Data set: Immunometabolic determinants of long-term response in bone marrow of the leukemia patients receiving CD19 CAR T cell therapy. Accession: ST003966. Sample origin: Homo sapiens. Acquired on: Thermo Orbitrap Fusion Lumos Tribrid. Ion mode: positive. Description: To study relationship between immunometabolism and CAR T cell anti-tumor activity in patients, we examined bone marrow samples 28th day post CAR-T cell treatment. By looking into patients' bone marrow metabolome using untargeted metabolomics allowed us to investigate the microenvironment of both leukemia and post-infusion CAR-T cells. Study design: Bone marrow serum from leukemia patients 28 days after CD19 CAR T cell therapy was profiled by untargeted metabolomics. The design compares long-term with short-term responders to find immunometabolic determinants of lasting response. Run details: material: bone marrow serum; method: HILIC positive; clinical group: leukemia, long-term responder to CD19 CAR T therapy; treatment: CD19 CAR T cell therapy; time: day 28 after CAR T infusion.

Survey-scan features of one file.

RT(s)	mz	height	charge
403	217.105	4.7e5	-
403	162.907	2.4e5	-
403	260.149	1.1e6	-
403	245.037	4.1e5	-
403	149.096	3.2e5	-
403	211.144	3.0e5	-
403	147.047	1.8e5	-
404	89.034	1.2e6	-
404	265.112	2.2e5	-
404	381.106	8.8e5	1
404	118.122	6.1e5	-
404	399.251	5.0e5	-
404	240.102	4.2e5	1
404	308.089	3.3e5	-
404	446.311	2.1e5	-
405	487.338	1.3e6	1
405	359.124	3.9e5	1
405	179.005	3.4e5	-
405	397.079	3.3e5	-
405	666.383	2.8e5	-
405	108.048	2.6e5	-
405	238.144	1.9e5	-
405	102.091	1.8e5	-
406	223.108	1.3e6	1
406	148.097	9.2e5	1
406	231.084	6.1e5	-
406	204.020	2.1e5	-
406	111.016	3.2e5	-
406	228.196	2.5e5	-
406	219.027	2.3e5	-
406	174.124	2.0e5	-
406	209.102	1.8e5	-
407	89.035	1.9e6	-
407	300.156	1.2e6	1
407	664.369	8.9e5	1
407	322.137	7.8e5	-
407	176.066	6.9e5	1
407	301.061	6.5e5	1
407	80.049	4.2e5	-
407	126.091	3.5e5	-
407	226.180	2.0e5	-
407	75.055	2.0e5	-
407	230.070	2.0e5	-
407	319.116	1.9e5	-
407	270.156	1.8e5	-
407	140.002	1.5e6	-
407	228.020	5.8e5	-
407	218.092	5.0e5	1
407	112.062	3.9e5	-
407	157.975	3.9e5	-
407	248.043	3.8e5	-
407	203.081	3.7e5	-
407	200.023	3.4e5	-
407	294.134	3.3e5	-
407	98.071	2.9e5	-
407	139.988	2.7e5	-
407	266.139	2.6e5	1
407	337.143	2.5e5	-
407	158.012	2.5e5	-
407	91.050	2.4e5	-
407	197.128	2.1e5	-
407	186.993	1.9e5	-
408	199.001	1.4e6	1
408	181.028	8.5e5	-
408	252.020	7.8e5	-
408	145.076	5.5e5	-
408	163.054	5.3e5	-
408	210.993	4.1e5	-
408	430.161	2.6e5	-
408	229.004	2.0e5	-
408	537.879	2.0e5	-
408	588.265	1.9e6	1
408	98.096	1.6e6	1
408	439.160	8.5e5	1
408	501.134	7.1e5	1
408	88.076	5.9e5	-
408	122.081	5.6e5	-
408	421.149	3.9e5	1
408	72.081	2.1e5	-
408	104.992	2.0e5	-
408	128.082	1.9e5	-
409	263.128	1.0e6	1
409	281.138	7.6e5	-
409	83.060	7.3e5	-
409	237.087	2.5e5	-
409	100.087	2.3e5	-
409	162.112	2.0e5	-
409	235.133	2.0e5	-
409	620.400	1.8e5	-
410	517.108	6.6e5	-
410	130.098	5.3e5	-
410	533.082	8.7e5	-
410	192.040	3.8e5	-
411	94.930	1.0e6	-
411	305.991	9.5e5	-
411	114.893	8.8e5	-
411	182.888	7.9e5	-
411	280.865	6.5e5	-
411	232.811	6.3e5	-
411	241.998	4.1e5	-
411	373.235	3.8e5	-
411	243.002	3.7e5	-
411	332.090	3.3e5	-
411	316.095	3.3e5	-
411	571.037	2.6e5	-
411	371.102	2.1e5	-
411	410.879	1.8e5	-
411	416.896	6.2e5	-
411	392.906	6.1e5	-
411	403.968	6.0e5	-
411	317.924	4.0e5	-
411	470.806	3.7e5	-
411	514.872	3.7e5	-
411	408.825	2.5e5	-
411	312.845	2.3e5	-
412	308.850	1.9e6	-
412	310.847	1.2e6	-
412	362.905	1.1e6	-
412	264.928	5.4e5	-
412	610.851	4.0e5	-
412	406.827	3.5e5	-
412	122.925	2.8e5	-
412	273.136	2.4e5	-
412	139.915	2.3e5	-
412	140.936	1.2e6	-
412	178.287	6.5e5	-
412	168.949	4.4e5	-
412	236.901	3.8e5	-
412	364.903	3.5e5	-
412	164.935	2.2e5	-
412	116.891	2.0e5	-
413	434.868	1.8e6	-
413	504.804	4.6e5	-
413	190.912	4.5e5	-
413	728.799	4.4e5	-
413	83.224	4.2e5	-
413	602.781	3.7e5	-
413	220.902	3.6e5	-
413	604.778	2.8e5	-
413	320.877	2.7e5	-
413	288.889	2.6e5	-
413	96.925	2.1e5	-
413	292.882	2.0e5	-
413	237.892	1.9e5	-
413	83.722	1.8e5	-
414	178.290	1.2e6	-
414	630.822	1.0e6	-
414	318.879	9.4e5	-
414	79.990	4.9e5	-
414	83.223	4.8e5	-
414	334.869	4.8e5	-
414	334.873	4.5e5	-
414	506.801	3.2e5	-
414	460.881	2.5e5	-
414	386.865	2.1e5	-
414	612.850	2.1e5	-
414	164.946	2.1e5	-
414	558.859	2.1e5	-
414	512.874	9.9e5	-
414	276.985	2.9e5	-
414	210.873	2.2e5	-
414	374.827	2.2e5	-
415	290.884	7.7e5	-
415	372.829	6.1e5	-
415	192.907	2.1e5	-
415	318.918	1.2e6	-
415	178.873	8.1e5	-
415	330.788	2.1e5	-
416	294.930	5.8e5	-
416	312.902	5.2e5	-
416	125.107	4.2e5	-
416	224.069	2.6e5	-
416	233.993	2.6e5	-
416	314.898	2.5e5	-
416	120.966	2.1e5	-
416	234.809	1.8e5	-
417	329.209	6.2e5	1
417	186.112	4.8e5	-
417	300.946	3.6e5	-
417	424.283	3.0e5	-
417	332.090	3.0e5	1
417	237.988	2.9e5	-
417	233.079	9.4e5	-
417	132.102	8.8e5	-
417	189.052	4.2e5	-
417	323.947	4.0e5	-
417	343.224	3.1e5	-
417	251.137	2.3e5	-
417	202.969	2.0e5	-
418	140.002	9.3e5	-
418	277.105	2.9e5	-
418	100.087	1.8e5	-
418	307.973	2.4e5	-
419	209.996	1.0e6	1
419	160.901	4.2e5	-
419	89.035	3.6e5	-
419	265.177	2.3e5	-
419	102.055	2.2e5	-
419	102.037	1.6e6	-
419	104.053	5.2e5	-
419	148.043	2.9e5	-
419	180.102	2.7e5	-
419	194.022	2.0e5	-
421	83.060	8.5e5	1
421	120.081	2.0e5	-
421	150.077	1.1e6	1
421	124.087	5.8e5	-
421	194.855	4.8e5	-
421	593.356	2.6e5	-
421	606.348	2.5e5	1
422	112.896	1.2e6	-
422	195.053	1.0e6	1
422	286.129	8.5e5	1
422	125.107	8.3e5	-
422	279.093	5.8e5	1
422	88.076	4.7e5	-
422	344.137	1.9e5	-
422	199.001	1.7e6	1
422	262.165	1.4e6	1
422	74.096	1.2e6	1
422	83.060	9.3e5	1
422	179.079	6.9e5	-
422	247.166	4.8e5	1
422	399.250	3.5e5	-
422	139.988	3.3e5	-
422	97.076	2.7e5	-
422	125.082	2.4e5	-
422	377.166	2.2e5	1
422	167.090	2.0e5	-
422	258.170	1.9e5	-
422	216.837	1.8e5	-
422	294.134	1.8e5	-
423	124.087	6.6e5	1
423	116.082	4.9e5	-
423	118.122	4.8e5	-
423	104.107	4.6e5	-
423	278.138	3.6e5	1
423	173.078	2.3e5	-
423	149.096	2.1e5	-
423	100.112	2.0e5	-
424	125.107	8.4e5	-
424	230.125	3.0e5	-
424	335.279	1.8e5	-
425	116.081	6.9e5	-
425	217.104	6.3e5	-
425	200.023	3.8e5	-
425	187.144	2.2e5	-
425	144.927	2.0e5	-
425	99.055	5.4e5	-
425	148.097	4.8e5	-
425	291.253	2.9e5	1
425	139.123	2.9e5	-
425	178.881	2.3e5	-
425	180.978	2.2e5	-
425	533.254	2.2e5	-
425	126.091	1.9e5	-
425	221.956	1.8e5	-
426	200.997	6.7e5	-
426	183.005	5.1e5	-
426	205.982	3.3e5	-
426	205.134	3.5e5	-
426	202.217	2.1e5	-
426	175.001	2.1e5	-
427	205.121	1.9e6	-
427	198.052	1.5e6	1
427	167.031	1.1e6	-
427	145.049	7.8e5	-
427	236.184	6.0e5	-
427	104.992	3.7e5	-
427	96.922	3.0e5	-
427	407.238	2.8e5	-
427	218.149	2.6e5	-
427	201.026	2.5e5	-
427	207.291	2.5e5	-
427	308.107	2.0e5	-
427	84.081	1.8e5	-
428	182.078	1.5e6	-
428	203.722	2.7e5	-
428	320.063	2.5e5	-
428	302.090	2.1e5	-
428	122.081	3.4e5	-
428	194.117	3.4e5	-
428	308.279	2.4e5	-
429	225.207	4.6e5	-
429	130.159	3.8e5	-
429	221.042	2.9e5	-
429	205.068	1.9e6	-
429	176.128	1.7e6	-
429	151.096	6.4e5	-
429	332.188	2.6e5	-
430	125.107	7.6e5	-
430	397.309	3.8e5	-
430	190.008	3.0e5	-
430	592.368	2.8e5	1
430	184.133	2.1e5	-
431	106.086	1.7e6	1
431	157.974	4.1e5	-
431	74.024	3.7e5	-
431	554.904	3.0e5	-
431	241.154	6.0e5	-
431	130.086	5.5e5	-
431	532.251	4.9e5	-
431	537.878	3.4e5	-
431	221.024	2.9e5	-
431	210.993	2.6e5	-
431	86.060	2.1e5	-
431	243.095	2.0e5	-
432	174.124	1.0e6	1
432	122.081	9.6e5	1
432	181.028	9.2e5	-
432	83.060	9.2e5	-
432	254.139	5.4e5	-
432	91.050	4.2e5	-
432	252.019	4.0e5	-
432	80.948	2.8e5	-
432	162.112	2.7e5	-
432	158.012	2.3e5	-
432	140.002	1.4e6	-
432	95.060	1.2e6	-
432	74.024	5.7e5	-
433	186.112	4.7e5	-
433	170.079	2.0e5	-
433	192.061	1.9e5	-
433	218.092	2.1e5	-
434	125.130	1.7e6	-
434	279.038	5.1e5	-
434	162.076	3.0e5	-
434	307.185	2.8e5	-
434	295.096	2.4e5	-
434	279.974	2.3e5	-
434	244.073	2.3e5	-
435	479.152	1.1e6	1
435	196.023	9.9e5	-
435	474.196	5.9e5	-
435	242.077	5.6e5	-
435	127.133	3.8e5	-
435	83.068	2.6e5	-
435	77.073	2.4e5	-
435	152.141	2.0e5	-
435	363.090	1.8e5	-
435	198.097	1.8e5	-
435	79.125	1.1e6	-
435	360.112	6.5e5	-
435	501.134	4.3e5	-
435	162.907	4.0e5	-
435	337.109	2.6e5	-
435	329.167	2.5e5	-
435	123.055	2.2e5	-
436	182.081	1.6e6	-
436	136.076	3.8e5	-
436	81.128	2.1e5	-
436	349.142	8.5e5	-
436	313.235	3.3e5	-
436	140.068	2.6e5	-
437	490.062	1.9e6	-
437	169.094	1.9e6	-
437	307.146	1.8e6	-
437	333.100	1.6e6	-
437	390.051	1.0e6	-
437	115.061	5.0e5	-
437	180.007	4.2e5	-
437	70.065	4.1e5	-
437	133.982	3.6e5	-
437	141.999	1.1e6	-
437	572.064	1.1e6	-
437	284.972	8.6e5	-
437	174.050	7.5e5	-
437	448.040	7.0e5	-
437	292.960	6.8e5	-
437	338.057	6.7e5	-
437	128.953	6.1e5	-
437	246.951	3.9e5	-
438	178.287	1.9e6	-
438	652.052	1.8e6	-
438	366.037	1.3e6	-
438	734.055	8.4e5	-
439	186.981	1.3e6	-
439	104.987	8.5e5	-
439	217.006	5.7e5	-
440	106.996	1.7e6	-
440	433.059	5.3e5	-
440	146.019	5.0e5	-
440	418.989	7.4e5	-
440	257.163	6.5e5	-
440	408.961	6.1e5	-
441	638.012	1.3e6	-
441	185.005	1.1e6	-
441	322.970	7.1e5	-
442	720.014	1.7e6	-
442	463.015	9.0e5	-
442	108.250	7.9e5	-
442	336.986	7.8e5	-
442	128.751	4.4e5	-
442	126.022	1.6e6	-
442	283.014	9.2e5	-
442	108.253	7.6e5	-
442	87.751	7.5e5	-
442	87.750	7.3e5	-
442	381.012	7.2e5	-
443	148.004	1.5e6	-
